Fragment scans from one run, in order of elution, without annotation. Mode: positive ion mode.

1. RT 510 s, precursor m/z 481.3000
# S, >50%
481.3004
# M, 15-50%
355.2298
# W, <15%
133.0882; 289.1669; 333.1934; 356.2335; 357.2361; 373.2390

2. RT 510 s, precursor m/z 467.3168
# S, >50%
467.3156
# W, <15%
89.0606; 133.0887; 177.1154; 289.1667; 333.1932; 334.1977; 375.2040; 377.2216; 419.2319; 421.2469; 464.3085; 464.8097; 465.3110

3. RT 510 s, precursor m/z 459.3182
# S, >50%
457.3566
# M, 15-50%
149.1349; 315.2354
# W, <15%
107.0877; 135.1193; 145.1035; 147.1175; 163.1511; 191.1104; 199.1504; 219.2146; 245.1550; 316.2416; 333.1924

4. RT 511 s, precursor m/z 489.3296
# S, >50%
489.3296
# W, <15%
133.0880; 177.1167; 289.1638; 333.1948; 375.2042; 377.2252; 399.2785; 421.2460; 463.2575; 465.2674; 486.3216; 486.8212

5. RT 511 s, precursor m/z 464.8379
# S, >50%
89.0617; 133.0873; 289.1664; 333.1920; 377.2195
# M, 15-50%
117.0936; 144.0786; 177.1151; 334.2004; 375.1981; 385.2654; 413.2779; 419.2300; 421.2426

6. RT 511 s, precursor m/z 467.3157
# S, >50%
467.3156
# W, <15%
89.0622; 133.0876; 177.1145; 251.0818; 289.1643; 333.1883; 334.1954; 375.2069; 377.2196; 419.2354; 464.3084; 464.8058; 465.3071

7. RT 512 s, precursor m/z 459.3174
# S, >50%
457.3570
# M, 15-50%
149.1348; 315.2368
# W, <15%
107.0874; 135.1191; 147.1196; 163.1483; 173.0986; 191.1093; 219.2142; 227.1443; 245.1585; 316.2391; 333.1902

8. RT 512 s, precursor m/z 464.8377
# S, >50%
89.0613; 133.0873; 177.1129; 333.1963
# M, 15-50%
144.0806; 334.1987; 377.2245; 413.2965; 419.2285; 442.2939

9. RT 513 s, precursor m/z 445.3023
# S, >50%
445.3017
# M, 15-50%
442.2931; 442.7961
# W, <15%
89.0620; 133.0846; 177.1156; 207.0493; 219.1043; 233.0734; 333.1939; 334.2075; 377.2201; 406.2650; 443.2978

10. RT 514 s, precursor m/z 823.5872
# S, >50%
823.5866

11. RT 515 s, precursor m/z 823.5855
# S, >50%
823.5858
# W, <15%
823.4196

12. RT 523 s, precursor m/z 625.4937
# S, >50%
622.0339
# M, 15-50%
623.0375
# W, <15%
475.9950; 477.9937; 540.0101; 541.0121; 558.0209

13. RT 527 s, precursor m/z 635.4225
# S, >50%
635.4219
# W, <15%
89.0606; 133.0872; 172.1092; 177.1138; 289.1635; 333.1910; 334.1953; 375.2051; 377.2176; 419.2237; 632.4103; 632.9180; 633.4008

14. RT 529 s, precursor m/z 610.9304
# S, >50%
133.0867; 289.1646; 333.1907; 377.2192
# M, 15-50%
89.0604; 144.0783; 161.1182; 166.0901; 172.1105; 177.1138; 375.1998; 378.2224; 419.2264; 421.2427

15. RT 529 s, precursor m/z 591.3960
# S, >50%
591.3948
# W, <15%
89.0602; 133.0875; 144.0777; 177.1127; 289.1646; 333.1912; 375.2024; 377.2164; 399.2751; 421.2439; 588.0446; 588.3840; 588.8843

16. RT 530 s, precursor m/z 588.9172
# S, >50%
133.0868; 289.1632; 333.1912; 377.2172; 587.3803
# M, 15-50%
89.0613; 117.0936; 161.1185; 177.1126; 221.1398; 334.1909; 375.2018; 419.2298; 421.2438

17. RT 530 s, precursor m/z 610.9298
# S, >50%
133.0856; 177.1133; 289.1635; 333.1909; 377.2207
# M, 15-50%
89.0581; 144.0718; 161.1183; 183.2156; 279.2108; 334.1955; 375.2049; 419.2285; 421.2392

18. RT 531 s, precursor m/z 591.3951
# S, >50%
591.3950
# W, <15%
89.0609; 133.0869; 144.0770; 166.0908; 177.1145; 289.1657; 333.1902; 334.1935; 377.2196; 419.2293; 421.2428; 588.3866; 588.8865

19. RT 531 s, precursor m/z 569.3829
# S, >50%
569.3817
# W, <15%
89.0609; 102.0692; 124.0818; 133.0869; 177.1148; 289.1640; 333.1899; 375.2039; 377.2175; 399.2749; 413.2921; 566.3729; 566.8721

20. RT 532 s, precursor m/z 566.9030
# S, >50%
133.0864; 177.1137; 289.1641; 333.1905; 377.2182
# M, 15-50%
89.0611; 124.0819; 144.0782; 334.1931; 375.2024; 399.2755; 419.2261; 421.2450; 463.2567

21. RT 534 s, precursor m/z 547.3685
# S, >50%
547.3682
# W, <15%
89.0608; 133.0870; 144.0787; 177.1139; 289.1649; 333.1910; 375.2030; 377.2176; 399.2743; 419.2271; 421.2442; 544.3567; 544.8600

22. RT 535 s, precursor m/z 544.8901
# S, >50%
133.0869; 289.1639; 333.1918; 377.2173
# M, 15-50%
89.0607; 144.0785; 177.1125; 334.1948; 375.2047; 419.2258; 421.2446; 463.2549; 543.3483
# W, <15%
378.2206

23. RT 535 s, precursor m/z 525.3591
# S, >50%
525.3549
# W, <15%
89.0610; 102.0686; 124.0822; 133.0865; 177.1130; 289.1638; 333.1915; 375.1999; 377.2173; 399.2757; 419.2294; 522.3464; 522.8471

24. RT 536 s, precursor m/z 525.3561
# S, >50%
525.3550
# W, <15%
89.0610; 133.0874; 144.0773; 177.1134; 289.1653; 333.1917; 375.2022; 377.2168; 419.2286; 421.2438; 522.3495; 522.8467; 523.3455

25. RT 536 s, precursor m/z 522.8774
# S, >50%
89.0612; 133.0866; 289.1653; 333.1901; 377.2172
# M, 15-50%
124.0803; 177.1136; 334.1934; 375.2009; 378.2212; 413.2897; 419.2291; 421.2442; 443.2996

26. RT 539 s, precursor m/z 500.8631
# S, >50%
133.0869; 289.1649; 333.1902; 377.2172
# M, 15-50%
89.0602; 144.0780; 177.1152; 334.1956; 375.2024; 399.2757; 413.2923; 419.2270; 421.2451; 481.2640

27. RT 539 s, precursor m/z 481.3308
# S, >50%
481.3285
# W, <15%
89.0610; 102.0697; 124.0826; 133.0866; 177.1122; 221.1401; 289.1652; 333.1909; 375.2007; 377.2173; 421.2454; 478.3205; 478.8225

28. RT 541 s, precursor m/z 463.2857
# S, >50%
463.2860
# M, 15-50%
355.2278
# W, <15%
356.2312; 357.2327; 373.2376; 460.3198

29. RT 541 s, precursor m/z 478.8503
# S, >50%
133.0860; 289.1643; 333.1906; 377.2177
# M, 15-50%
89.0614; 102.0671; 124.0816; 177.1152; 184.0733; 375.2038; 378.2208; 419.2293; 421.2466; 442.2870

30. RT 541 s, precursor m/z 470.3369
# S, >50%
333.1898; 377.2162
# M, 15-50%
89.0608; 133.0857; 177.1135; 289.1651; 334.1942; 375.1998; 378.2184; 399.2762; 413.2950; 419.2281; 421.2428; 443.3052

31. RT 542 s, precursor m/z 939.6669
# S, >50%
939.6680
# W, <15%
133.0871; 177.1127; 935.7151; 936.7217

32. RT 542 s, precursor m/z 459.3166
# S, >50%
459.3144
# M, 15-50%
355.2267
# W, <15%
89.0609; 124.0827; 133.0871; 177.1120; 289.1629; 315.2342; 316.2406; 333.1914; 356.2339; 377.2182; 456.3043; 456.8119

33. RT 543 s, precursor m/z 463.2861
# S, >50%
463.2853
# M, 15-50%
355.2268
# W, <15%
133.0864; 251.0459; 303.0499; 356.2304; 459.8141; 460.3184; 460.8200; 461.3175

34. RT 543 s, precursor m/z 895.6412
# S, >50%
895.6401
# W, <15%
133.0860; 891.6869; 892.6902

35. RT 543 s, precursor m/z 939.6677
# S, >50%
939.6674
# W, <15%
133.0859; 177.1136; 935.7145; 936.7131; 937.6590

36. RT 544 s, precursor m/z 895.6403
# S, >50%
895.6407
# W, <15%
133.0870

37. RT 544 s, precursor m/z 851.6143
# S, >50%
851.6141

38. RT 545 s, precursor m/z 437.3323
# S, >50%
89.0609; 133.0878; 434.2939; 434.7929
# M, 15-50%
102.0691; 124.0809; 177.1121; 398.2632; 435.2973

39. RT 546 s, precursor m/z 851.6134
# S, >50%
851.6138

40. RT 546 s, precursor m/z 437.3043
# S, >50%
437.3012
# M, 15-50%
398.2627; 434.2912; 434.7963
# W, <15%
73.0300; 89.0583; 133.0869; 333.1939; 398.7650; 435.2928

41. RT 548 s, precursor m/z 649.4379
# S, >50%
649.4376
# W, <15%
89.0606; 133.0867; 144.0792; 177.1145; 250.2548; 289.1652; 333.1949; 337.1096; 375.2007; 377.2172; 490.4677; 508.4755; 646.4304

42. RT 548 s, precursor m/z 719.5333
# S, >50%
719.5332
# M, 15-50%
715.9788
# W, <15%
133.0864; 148.9970; 467.3657; 551.5107; 575.5101; 576.5247; 595.4772; 597.4868; 715.4766; 716.4781; 716.9822; 717.4812

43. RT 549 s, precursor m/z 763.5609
# S, >50%
763.5612
# W, <15%
184.0746

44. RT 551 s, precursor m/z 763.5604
# S, >50%
763.5604
# W, <15%
184.0749

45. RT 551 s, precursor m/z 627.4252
# S, >50%
627.4233
# W, <15%
89.0608; 102.0676; 133.0867; 144.0794; 166.0896; 177.1135; 221.1391; 289.1670; 333.1917; 375.2029; 624.0377; 624.4030; 625.0413

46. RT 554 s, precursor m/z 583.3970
# S, >50%
583.3967
# W, <15%
89.0612; 133.0862; 144.0782; 177.1124; 289.1639; 333.1901; 375.1960; 377.2178; 419.2263; 580.3915; 580.8888

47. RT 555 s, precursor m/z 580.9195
# S, >50%
133.0878; 177.1130; 289.1642
# M, 15-50%
89.0613; 102.0684; 124.0831; 144.0796; 155.1772; 166.0900; 221.1403; 333.1938; 375.2046; 377.2156; 419.2327

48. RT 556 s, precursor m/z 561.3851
# S, >50%
561.3836
# W, <15%
89.0600; 133.0873; 144.0775; 177.1144; 221.1388; 289.1628; 333.1917; 375.2016; 558.3791

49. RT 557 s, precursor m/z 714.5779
# S, >50%
89.0605; 133.0860; 177.1124; 627.4224; 627.9194
# M, 15-50%
117.0920; 183.2130; 221.1416; 315.2886; 371.2293; 553.4380; 554.4365; 575.5062; 714.5817

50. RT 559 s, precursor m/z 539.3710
# S, >50%
539.3706
# W, <15%
83.0844; 85.1000; 89.0614; 133.0861; 146.0954; 177.1113; 289.1645; 333.1968; 375.2039; 377.2207; 536.3591; 536.6161; 537.6251

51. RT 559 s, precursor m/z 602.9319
# S, >50%
89.0600; 133.0850; 289.1640; 333.1897; 377.2172
# M, 15-50%
117.0931; 144.0793; 166.0934; 177.1147; 221.1401; 334.1954; 399.2766; 419.2283; 421.2469

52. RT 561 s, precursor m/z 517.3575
# S, >50%
517.3566
# W, <15%
89.0622; 102.0668; 124.0829; 133.0853; 177.1154; 289.1671; 331.1773; 333.1884; 377.2143; 401.2204; 419.2269; 514.3566; 515.3538

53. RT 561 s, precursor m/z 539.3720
# S, >50%
539.3701
# W, <15%
80.0557; 89.0608; 102.0680; 111.0738; 124.0822; 133.0868; 155.1016; 177.1143; 289.1638; 333.1939; 377.2180; 536.6204; 537.6208

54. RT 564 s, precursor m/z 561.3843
# S, >50%
561.3835
# W, <15%
89.0608; 133.0852; 144.0771; 177.1139; 289.1642; 333.1924; 375.2024; 377.2174

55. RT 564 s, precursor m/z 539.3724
# S, >50%
539.3702
# W, <15%
89.0605; 102.0682; 124.0816; 133.0871; 146.0945; 177.1129; 289.1622; 333.1907; 377.2220; 419.2282; 536.6217; 537.6170

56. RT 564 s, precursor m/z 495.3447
# S, >50%
495.3446
# W, <15%
133.0880; 177.1156; 242.2855; 270.3217; 289.1594; 333.1871

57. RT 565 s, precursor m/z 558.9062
# S, >50%
333.1902; 377.2188
# M, 15-50%
133.0870; 144.0788; 166.0920; 177.1127; 183.2130; 289.1632; 334.1910; 375.2027; 399.2736; 419.2277; 421.2403; 525.2997

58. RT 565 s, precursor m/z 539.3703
# S, >50%
539.3701
# W, <15%
89.0601; 133.0859; 177.1118; 289.1636; 333.1888; 377.2160; 419.2252; 421.2422; 525.2932; 536.6192

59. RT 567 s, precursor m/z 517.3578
# S, >50%
517.3569
# W, <15%
73.0297; 89.0609; 102.0690; 117.0927; 124.0805; 133.0870; 177.1126; 221.1426; 289.1602; 333.1883; 377.2171; 419.2319; 421.2429

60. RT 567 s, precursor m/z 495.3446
# S, >50%
495.3429
# W, <15%
80.0548; 89.0608; 102.0695; 124.0797; 133.0872; 177.1119; 242.2869; 270.3162; 333.1858; 377.2161; 492.3368

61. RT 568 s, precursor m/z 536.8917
# S, >50%
133.0873; 289.1661; 333.1907; 377.2180
# M, 15-50%
89.0607; 117.0898; 144.0772; 164.1105; 166.0929; 177.1148; 334.1930; 375.1964; 413.2865; 525.2909

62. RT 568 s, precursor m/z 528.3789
# S, >50%
333.1895
# M, 15-50%
89.0607; 133.0870; 144.0813; 177.1117; 289.1662; 331.1772; 334.1946; 365.1037; 377.2208; 419.2299; 463.2522; 481.2602; 525.2939

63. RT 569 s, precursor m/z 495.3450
# S, >50%
495.3438
# W, <15%
80.0537; 85.1014; 89.0607; 102.0690; 124.0811; 133.0875; 177.1149; 242.2854; 270.3187; 333.1922; 377.2155

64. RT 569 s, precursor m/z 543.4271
# S, >50%
543.4273
# W, <15%
133.0884; 517.3633; 517.8538; 539.8704; 540.3719; 540.8743; 541.3713

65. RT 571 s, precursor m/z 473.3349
# S, >50%
473.3292
# M, 15-50%
124.0812
# W, <15%
89.0606; 111.0740; 133.0849; 177.1137; 289.1664; 307.1187; 470.8240

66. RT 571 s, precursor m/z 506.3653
# S, >50%
177.1123; 289.1632; 333.1945; 377.2206
# M, 15-50%
133.0892; 290.1698; 334.1989; 365.1127; 421.2423; 437.2350; 463.2578

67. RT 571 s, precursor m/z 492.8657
# S, >50%
89.0606; 133.0873; 242.2872; 270.3151; 289.1633; 333.1889; 377.2170
# M, 15-50%
85.1006; 117.0924; 124.0823; 177.1135; 331.1725; 375.1997; 481.2630

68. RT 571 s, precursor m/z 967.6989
# S, >50%
967.6979
# W, <15%
133.0874; 177.1150; 963.7427; 964.7498

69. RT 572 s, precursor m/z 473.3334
# S, >50%
473.3290
# M, 15-50%
133.0880
# W, <15%
89.0612; 102.0696; 124.0817; 155.1024; 177.1114; 184.0729

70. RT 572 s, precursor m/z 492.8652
# S, >50%
85.1026; 133.0871; 177.1128; 242.2871; 270.3188; 333.1873; 377.2151
# M, 15-50%
107.0711; 117.0928; 144.0745; 151.0959; 271.3156; 289.1667; 334.1967

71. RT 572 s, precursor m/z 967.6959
# S, >50%
967.6965
# W, <15%
133.0869; 177.1143; 963.7451; 964.7501

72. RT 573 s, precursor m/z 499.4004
# S, >50%
499.4006
# M, 15-50%
496.3464; 496.5780
# W, <15%
89.0601; 133.0876; 495.5731; 495.8458; 496.8482; 497.5749

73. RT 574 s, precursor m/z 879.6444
# S, >50%
879.6445

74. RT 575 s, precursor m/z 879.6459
# S, >50%
879.6439

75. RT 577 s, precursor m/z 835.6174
# S, >50%
835.6174
# W, <15%
133.0864; 184.0718; 573.4877; 575.5058; 576.5090; 577.5250; 578.5222

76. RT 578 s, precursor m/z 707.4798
# S, >50%
707.4791
# W, <15%
277.2187; 333.1860; 365.1096; 377.2203; 385.3304; 578.5179; 704.5418

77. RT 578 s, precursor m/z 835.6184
# S, >50%
835.6175
# W, <15%
184.0742; 575.5089; 577.5220; 578.5249

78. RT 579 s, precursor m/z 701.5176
# S, >50%
575.5074
# M, 15-50%
573.4920; 576.5115
# W, <15%
95.0869; 109.1024; 183.0431; 239.2393; 263.2390; 276.2700; 313.2766; 384.3282; 401.3537; 574.4973; 577.5110

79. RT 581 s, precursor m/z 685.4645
# S, >50%
685.4647
# W, <15%
117.0923; 133.0845; 177.1142; 289.1600; 333.1948; 377.2222; 381.3839; 382.3874; 645.6410; 646.6385; 683.3817

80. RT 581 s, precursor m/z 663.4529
# S, >50%
663.4512
# W, <15%
89.0603; 133.0872; 146.0912; 177.1156; 184.0754; 271.2648; 289.1640; 333.1875; 375.1975; 377.2233; 378.2196; 660.5225; 661.4836

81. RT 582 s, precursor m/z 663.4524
# S, >50%
663.4521
# W, <15%
89.0619; 102.0684; 133.0847; 166.0923; 177.1092; 184.0721; 289.1651; 333.1899; 377.2186; 399.2749; 659.5013; 660.5141; 661.5212

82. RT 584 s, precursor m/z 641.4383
# S, >50%
641.4382
# W, <15%
89.0604; 117.0922; 124.0843; 133.0854; 144.0745; 155.1003; 177.1135; 289.1598; 331.1742; 333.1903; 377.2197; 378.2195; 419.2261

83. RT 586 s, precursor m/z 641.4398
# S, >50%
641.4380
# W, <15%
89.0602; 117.0929; 133.0873; 166.0921; 177.1157; 221.1421; 289.1653; 333.1900; 377.2171; 378.2197; 419.2333; 639.3829

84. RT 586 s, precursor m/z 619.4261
# S, >50%
619.4248
# M, 15-50%
477.9934; 540.0098; 558.0192
# W, <15%
289.9457; 331.9570; 351.9624; 393.9733; 413.9799; 415.9734; 455.9922; 457.9883; 475.9972; 541.0122

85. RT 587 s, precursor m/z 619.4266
# S, >50%
619.4254
# M, 15-50%
477.9914; 540.0093
# W, <15%
331.9548; 351.9613; 393.9755; 413.9817; 415.9752; 455.9889; 457.9895; 475.9956; 541.0108; 558.0218; 616.4881

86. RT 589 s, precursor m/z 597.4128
# S, >50%
597.4119
# W, <15%
102.0677; 124.0843; 125.0811; 133.0857; 177.1156; 210.1178; 289.1651; 333.1895; 377.2175

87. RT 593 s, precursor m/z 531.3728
# S, >50%
531.3728
# W, <15%
80.0540; 89.0597; 102.0699; 133.0867; 333.1882; 365.1107; 377.2151; 528.4387

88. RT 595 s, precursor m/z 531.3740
# S, >50%
531.3723
# W, <15%
89.0577; 102.0708; 124.0813; 133.0881; 146.0963; 177.1109; 365.1078; 528.4344

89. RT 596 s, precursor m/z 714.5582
# S, >50%
276.2704
# M, 15-50%
259.2448; 262.2538; 277.2742; 516.4823; 534.4947
# W, <15%
258.2429; 294.2822; 354.3038; 517.4841; 518.4960; 575.5073; 696.5469; 711.4360

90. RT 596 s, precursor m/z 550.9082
# S, >50%
133.0865; 289.1661; 333.1905; 377.2190
# M, 15-50%
80.0569; 89.0623; 102.0692; 124.0825; 177.1160; 282.2783; 375.2046; 378.2171; 463.2578; 465.2669

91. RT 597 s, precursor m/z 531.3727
# S, >50%
531.3715
# W, <15%
89.0614; 124.0829; 133.0860; 177.1176; 221.1439; 289.1601; 333.1901; 365.1084; 366.1125; 375.2023; 377.2271; 421.2412; 528.4406

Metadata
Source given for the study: food metagenome
MS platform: maXis
Sample: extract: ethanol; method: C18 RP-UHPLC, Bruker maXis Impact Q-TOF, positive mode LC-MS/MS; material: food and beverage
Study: Global Foodomics dataset 3500
Accession: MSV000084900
